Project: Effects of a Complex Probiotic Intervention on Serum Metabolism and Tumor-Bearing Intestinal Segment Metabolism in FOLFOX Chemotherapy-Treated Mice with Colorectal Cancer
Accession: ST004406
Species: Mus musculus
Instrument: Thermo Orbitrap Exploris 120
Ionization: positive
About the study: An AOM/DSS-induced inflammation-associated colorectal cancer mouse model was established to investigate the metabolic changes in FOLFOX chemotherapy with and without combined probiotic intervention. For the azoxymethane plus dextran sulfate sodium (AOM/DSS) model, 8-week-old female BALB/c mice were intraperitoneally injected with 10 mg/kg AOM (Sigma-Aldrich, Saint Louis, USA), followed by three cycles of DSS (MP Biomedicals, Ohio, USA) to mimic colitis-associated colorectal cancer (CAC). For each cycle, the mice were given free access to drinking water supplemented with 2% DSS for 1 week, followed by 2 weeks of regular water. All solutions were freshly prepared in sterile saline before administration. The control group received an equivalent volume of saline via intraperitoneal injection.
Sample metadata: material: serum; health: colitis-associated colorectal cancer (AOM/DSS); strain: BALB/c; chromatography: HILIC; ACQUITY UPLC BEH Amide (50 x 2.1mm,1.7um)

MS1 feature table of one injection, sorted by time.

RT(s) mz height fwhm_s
49 331.190 1.6e5 6
49 282.120 1.5e5 4
49 320.103 1.0e5 25
49 276.163 9.3e4 6
49 822.652 8.5e4 7
49 790.559 3.6e5 12
49 118.086 2.9e5 33
49 311.013 2.2e5 5
49 820.642 1.6e5 9
49 686.439 1.6e5 10
49 141.102 1.1e5 16
49 114.055 8.8e4 23
49 133.079 8.2e4 23
50 186.222 9.9e5 74
50 87.055 2.7e5 33
50 416.301 2.3e5 5
50 102.091 2.0e5 43
50 175.050 1.5e5 25
50 814.533 1.2e5 12
50 385.306 1.1e5 18
50 174.022 1.1e5 3
50 142.061 9.8e4 3
50 148.961 9.8e4 11
51 100.076 2.2e5 41
51 417.118 2.0e5 5
51 909.535 1.6e5 21
51 319.227 1.4e5 6
51 789.553 1.4e5 8
51 372.274 1.4e5 5
51 377.230 1.2e5 8
51 331.201 1.0e5 7
51 519.404 1.0e5 3
51 773.499 9.6e4 9
51 237.149 4.5e5 7
51 333.206 2.1e5 13
51 166.050 1.4e5 11
51 257.059 1.4e5 7
51 253.143 1.4e5 6
51 180.088 1.4e5 5
51 386.254 1.3e5 6
